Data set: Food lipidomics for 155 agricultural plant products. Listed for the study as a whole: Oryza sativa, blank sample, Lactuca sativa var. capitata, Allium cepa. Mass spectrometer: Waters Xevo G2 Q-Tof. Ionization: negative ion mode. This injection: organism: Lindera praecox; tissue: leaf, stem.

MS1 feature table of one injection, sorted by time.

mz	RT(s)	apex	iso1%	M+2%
1093.754	352	3.3e2	-	-
130.039	352	2.4e2	-	-
857.651	353	7.4e2	53	-
695.471	353	5.8e2	-	-
625.514	353	4.5e2	-	-
299.201	353	4.1e2	-	-
844.640	353	3.0e2	-	-
1152.874	353	3.0e2	-	-
1269.698	353	2.4e2	-	-
109.041	353	5.7e2	-	-
693.442	353	4.8e2	-	-
1041.774	353	4.5e2	-	-
1119.758	353	2.2e2	-	-
683.633	354	6.9e2	-	-
688.283	354	4.9e2	-	-
719.623	354	4.7e2	-	-
1178.906	354	2.3e2	-	-
1176.890	354	2.1e2	-	-
564.425	355	5.9e2	-	-
690.281	356	7.2e2	-	-
528.284	356	2.2e2	-	-
780.601	356	6.3e2	-	-
711.625	356	4.8e2	-	-
673.485	356	3.0e2	-	-
423.417	356	1.8e2	-	-
710.632	357	8.0e2	-	-
852.694	357	6.8e2	65	-
781.618	357	3.4e2	-	-
727.609	357	6.4e2	-	-
299.202	357	5.3e2	-	-
730.614	357	5.0e2	-	-
937.731	357	4.2e2	-	-
1012.680	357	3.9e2	63	-
950.677	357	3.0e2	69	-
696.472	357	2.8e2	-	-
966.707	357	1.6e2	-	-
636.483	358	5.0e2	-	-
1153.897	358	4.4e2	-	-
876.632	359	5.5e2	-	-
1179.913	359	2.9e2	-	-
897.678	359	2.8e2	-	-
931.724	359	1.9e2	-	-
927.671	359	1.4e2	-	-
672.465	360	4.7e2	-	-
835.617	360	4.4e2	-	-
939.535	360	3.6e2	-	-
197.806	360	3.5e2	-	-
509.366	360	3.1e2	-	-
1151.872	360	2.5e2	-	-
920.696	360	2.2e2	-	-
977.737	360	2.1e2	-	-
980.771	360	1.4e2	-	-
978.752	361	5.2e2	80	-
763.604	361	5.0e2	-	-
951.511	361	4.4e2	-	-
1439.911	361	3.0e2	-	-
1154.905	361	2.6e2	-	-
872.672	361	2.1e2	-	-
101.935	361	1.5e2	-	-
187.941	361	1.5e2	-	-
847.674	361	6.8e2	48	-
670.445	361	3.8e2	-	-
857.656	362	5.6e2	-	-
1440.895	362	3.9e2	-	-
1055.736	362	3.7e2	-	-
680.308	363	5.0e2	-	-
437.440	363	4.0e2	-	-
199.806	363	3.4e2	-	-
1346.098	363	1.5e2	-	-
1036.942	364	6.2e2	29	-
695.473	364	6.1e2	-	-
571.476	364	4.1e2	-	-
195.808	364	2.7e2	-	-
909.671	364	2.3e2	-	-
673.485	364	5.3e2	-	-
137.010	364	2.9e2	-	-
703.624	366	4.1e2	-	-
1005.759	366	1.5e2	-	-
714.659	367	1.9e2	-	-
1071.733	368	2.2e2	-	-
629.541	368	1.5e2	-	-
729.630	369	8.1e2	-	-
589.525	369	4.9e2	-	-
908.738	369	2.0e2	-	-
938.543	369	4.3e2	-	-
1057.756	369	1.5e2	-	-
954.528	369	1.4e2	-	-
766.614	370	6.0e2	-	-
697.488	370	2.2e2	-	-
655.553	370	1.5e2	-	-
771.647	371	3.8e2	-	-
869.712	371	2.2e2	-	-
699.500	371	2.0e2	-	-
873.688	372	6.5e2	-	-
1179.939	372	3.2e2	-	-
423.420	372	2.7e2	-	-
1073.736	372	1.6e2	-	-
755.669	373	2.6e2	-	-
124.051	373	1.7e2	-	-
709.658	373	1.6e2	-	-
1083.775	374	4.9e2	-	-
696.459	374	3.0e2	-	-
551.542	374	4.9e2	-	-
962.733	374	3.3e2	-	-
144.880	374	3.2e2	-	-
1084.765	374	3.1e2	-	-
862.683	374	2.5e2	-	-
286.759	374	1.5e2	-	-
162.065	374	1.4e2	-	-
874.695	374	5.8e2	-	-
1107.772	374	4.3e2	74	-
899.664	374	2.3e2	-	-
197.809	375	4.1e2	-	-
959.723	375	3.6e2	-	-
961.743	375	4.9e2	-	-
299.198	375	3.5e2	-	-
109.042	375	7.5e2	-	-
669.451	375	7.1e2	-	-
1057.760	375	6.5e2	-	-
902.669	375	5.7e2	-	-
935.718	375	3.7e2	-	-
121.041	375	2.6e2	-	-
697.493	375	2.6e2	-	-
101.934	375	2.0e2	-	-
695.470	376	7.8e2	-	-
961.722	376	5.1e2	-	-
1155.945	376	1.4e2	-	-
158.976	376	7.0e2	-	-
944.737	376	6.8e2	-	-
873.702	376	3.5e2	-	-
591.492	376	1.9e2	-	-
887.695	376	6.2e2	-	-
936.715	376	3.8e2	-	-
139.010	376	2.3e2	-	-
1155.918	376	1.7e2	-	-
841.662	376	5.7e2	-	-
691.441	376	3.2e2	-	-
1153.899	376	3.0e2	-	-
734.457	376	2.9e2	-	-
1179.906	376	1.7e2	-	-
674.485	377	4.2e2	-	-
144.879	377	3.1e2	-	-
1444.932	377	3.0e2	-	-
653.563	377	2.4e2	-	-
800.540	377	1.8e2	-	-
130.041	377	1.6e2	-	-
549.535	377	1.5e2	-	-
1175.870	377	2.4e2	-	-
519.467	377	2.0e2	-	-
528.450	377	6.1e2	-	-
1206.932	377	1.7e2	-	-
199.803	377	5.1e2	-	-
423.421	377	4.6e2	-	-
903.670	377	2.8e2	-	-
840.647	378	8.3e2	-	-
697.484	378	3.8e2	-	-
872.561	378	3.2e2	-	-
142.881	378	2.8e2	-	-
878.678	378	2.1e2	-	-
938.540	378	2.1e2	-	-
528.456	379	4.5e2	-	-
1007.790	379	1.6e2	-	-
672.467	379	5.8e2	-	-
692.454	379	2.0e2	-	-
1109.719	380	2.6e2	-	-
1156.922	380	2.2e2	-	-
875.648	380	1.8e2	-	-
1100.775	380	1.4e2	-	-
1047.730	381	8.1e2	82	84
142.886	381	2.3e2	-	-
781.614	381	1.6e2	-	-
1171.715	381	1.6e2	-	-
180.838	381	5.2e2	-	-
951.526	381	3.6e2	-	-
1153.917	381	1.7e2	-	-
1074.748	382	7.3e2	91	-
773.656	382	5.2e2	-	-
144.881	382	3.5e2	-	-
219.845	382	2.7e2	-	-
1139.667	382	2.4e2	-	-
726.662	382	7.0e2	-	-
746.641	382	5.4e2	-	-
693.452	382	5.0e2	-	-
1155.904	382	2.9e2	-	-
199.806	382	2.1e2	-	-
1182.932	382	1.5e2	-	-
109.039	383	5.9e2	-	-
572.443	383	3.8e2	-	-
828.653	383	2.9e2	-	-
134.894	383	1.8e2	-	-
695.458	384	7.7e2	-	-
1101.771	384	5.0e2	-	-
1005.749	384	4.7e2	-	-
758.675	384	2.6e2	-	-
757.676	384	2.5e2	-	-
1073.739	385	5.0e2	-	-
559.502	385	7.2e2	-	-
696.469	385	3.1e2	-	-
719.313	386	5.0e2	-	-
926.720	386	2.6e2	-	-
1006.783	386	1.8e2	-	-
518.473	386	1.7e2	-	-
697.362	386	1.3e2	-	-
594.461	387	6.8e2	-	-
640.499	387	5.3e2	-	-
1181.928	387	3.0e2	-	-
720.316	387	4.2e2	27	-
581.491	387	4.1e2	-	-
101.936	388	2.6e2	-	-
1008.770	388	1.4e2	-	-
716.327	389	7.8e2	-	-
937.547	389	7.8e2	-	-
555.903	389	2.6e2	-	-
195.813	389	2.3e2	-	-
762.598	390	3.2e2	-	-
144.880	390	2.5e2	-	-
1181.910	390	4.3e2	-	-
579.573	391	7.9e2	-	-
1178.903	391	2.9e2	-	-
875.715	391	2.8e2	-	-
869.566	391	3.3e2	-	-
949.702	391	2.2e2	-	-
106.042	391	1.5e2	-	-
854.667	392	4.2e2	61	-
734.460	392	4.1e2	-	-
763.597	392	4.0e2	-	-
1465.896	392	3.6e2	-	-
935.774	392	2.2e2	-	-
299.202	392	5.6e2	-	-
670.453	392	3.4e2	-	-
876.722	392	3.3e2	-	-
699.488	392	2.1e2	-	-
197.808	393	4.3e2	-	-
144.884	393	2.4e2	-	-
1205.954	393	1.4e2	-	-
937.529	394	6.5e2	-	-
159.976	394	4.1e2	-	-
675.548	394	1.6e2	-	-
706.336	395	6.9e2	-	-
599.506	395	6.4e2	-	-
708.340	395	6.0e2	-	-
643.459	395	3.9e2	-	-
142.883	395	2.9e2	-	-
134.893	395	3.8e2	-	-
581.471	396	7.6e2	-	-
197.811	396	6.6e2	-	-
465.469	396	4.0e2	-	-
159.982	396	3.3e2	-	-
740.674	396	6.7e2	53	-
299.197	396	4.3e2	-	-
758.675	396	3.8e2	-	-
709.335	396	3.2e2	-	-
1178.891	396	2.2e2	-	-
1441.930	397	2.7e2	-	-
1177.913	397	2.3e2	-	-
136.052	397	2.1e2	-	-
740.683	398	5.4e2	66	-
1059.777	398	3.7e2	-	-
756.447	398	2.2e2	-	-
691.425	398	2.0e2	-	-
199.805	398	1.9e2	-	-
1182.936	398	2.1e2	103	-
101.932	398	1.5e2	-	-
693.442	399	3.4e2	-	-
1208.949	399	2.5e2	-	-
880.669	399	1.9e2	-	-
697.480	400	4.8e2	-	-
935.761	400	4.3e2	30	-
673.490	400	1.9e2	-	-
952.534	400	1.8e2	-	-
1444.938	400	5.1e2	-	-
109.038	400	3.5e2	-	-
320.718	400	2.3e2	-	-
123.055	401	2.3e2	-	-
1207.941	401	1.6e2	-	-
219.846	401	3.4e2	-	-
517.469	401	3.1e2	-	-
1419.933	401	2.5e2	-	-
130.040	401	1.6e2	-	-
451.453	401	1.3e2	-	-
324.708	402	4.0e2	-	-
1181.941	402	3.4e2	-	-
1444.916	402	2.7e2	-	-
557.489	403	2.7e2	-	-
127.051	403	1.3e2	-	-
608.568	403	2.0e2	-	-
857.651	403	1.5e2	-	-
1058.841	404	1.4e2	-	-
848.597	405	7.7e2	-	-
109.042	405	5.4e2	-	-
732.450	405	2.1e2	-	-
627.530	405	4.8e2	-	-
951.511	405	4.3e2	-	-
527.449	405	3.2e2	-	-
850.623	405	3.1e2	-	-
1183.946	405	2.2e2	-	-
1179.924	405	4.2e2	-	-
1155.897	405	2.3e2	-	-
1420.954	406	3.8e2	-	-
607.574	406	3.1e2	-	-
134.894	406	2.7e2	-	-
631.526	406	2.0e2	-	-
1085.783	406	5.8e2	48	-
1468.933	406	3.3e2	66	-
255.823	406	1.6e2	-	-
673.487	406	4.9e2	-	-
299.201	406	4.5e2	-	-
320.713	406	3.3e2	-	-
1444.937	406	3.1e2	-	-
581.499	406	1.9e2	-	-
106.038	407	3.6e2	-	-
734.463	407	3.1e2	-	-
546.490	407	3.5e2	-	-
1075.751	407	3.4e2	-	-
1469.908	407	2.2e2	-	-
692.438	407	2.1e2	-	-
219.845	408	6.3e2	-	-
1077.783	408	2.5e2	-	-
293.175	408	1.3e2	-	-
195.811	408	7.2e2	-	-
221.839	408	4.6e2	-	-
1184.981	408	3.7e2	-	-
608.487	408	3.4e2	-	-
199.803	408	3.3e2	-	-
1085.783	408	2.3e2	-	-
1203.911	408	1.5e2	-	-
324.714	408	2.0e2	-	-
697.482	408	5.2e2	-	-
951.522	408	4.2e2	90	-
938.538	409	5.3e2	47	-
1209.973	409	2.3e2	-	-
545.492	409	7.9e2	-	-
144.880	409	5.7e2	-	-
1420.937	409	5.0e2	-	-
869.556	409	4.3e2	-	-
937.542	409	4.3e2	-	-
527.443	409	4.1e2	-	-
608.498	409	3.3e2	-	-
139.006	409	2.3e2	-	-
1025.765	409	3.3e2	-	-
744.651	409	2.0e2	-	-
231.933	409	1.7e2	-	-
654.601	410	8.2e2	-	-
1081.795	410	4.8e2	-	-
1036.778	410	4.3e2	-	-
934.771	410	4.2e2	-	-
774.674	410	2.4e2	-	-
123.056	410	1.5e2	-	-
696.476	410	6.8e2	-	-
642.323	410	5.0e2	22	-
1033.805	410	1.7e2	-	-
517.454	410	4.8e2	-	-
257.822	410	2.1e2	-	-
219.846	411	6.5e2	-	-
933.763	411	6.2e2	-	-
1179.921	411	4.5e2	-	-
515.459	411	3.8e2	-	-
641.328	411	2.5e2	-	-
1052.776	411	1.9e2	-	-
557.488	411	7.8e2	-	-
134.892	411	4.6e2	-	-
221.840	411	3.7e2	-	-
142.881	411	3.6e2	-	-
1027.753	411	3.2e2	-	-
115.923	411	2.7e2	-	-
870.636	411	1.9e2	-	-
109.040	411	5.5e2	-	-
691.434	411	2.7e2	-	-
559.514	412	3.6e2	-	-
1051.742	412	1.6e2	-	-
722.463	412	4.1e2	-	-
1156.918	412	1.3e2	-	-
197.805	412	6.7e2	-	-
654.591	412	4.6e2	-	-
1447.979	412	4.6e2	-	-
640.334	412	4.2e2	-	-
101.935	412	1.9e2	-	-
696.464	413	4.3e2	-	-
933.768	413	2.5e2	-	-
670.449	413	3.4e2	-	-
560.512	413	2.1e2	-	-
1053.755	413	2.1e2	-	-
146.966	414	1.6e2	-	-
609.522	414	6.2e2	-	-
667.539	415	3.0e2	-	-
1082.827	415	2.5e2	-	-
1209.964	415	1.4e2	-	-
725.386	416	2.0e2	-	-
771.391	416	1.8e2	-	-
1421.943	417	3.3e2	57	-
748.350	418	5.0e2	-	-
299.198	419	5.8e2	-	-
669.532	419	3.0e2	-	-
318.712	419	2.9e2	-	-
219.846	419	2.6e2	-	-
749.335	419	1.7e2	-	-
159.978	420	3.2e2	-	-
1087.806	420	1.8e2	-	-
693.431	421	5.2e2	-	-
1182.936	421	3.2e2	-	-
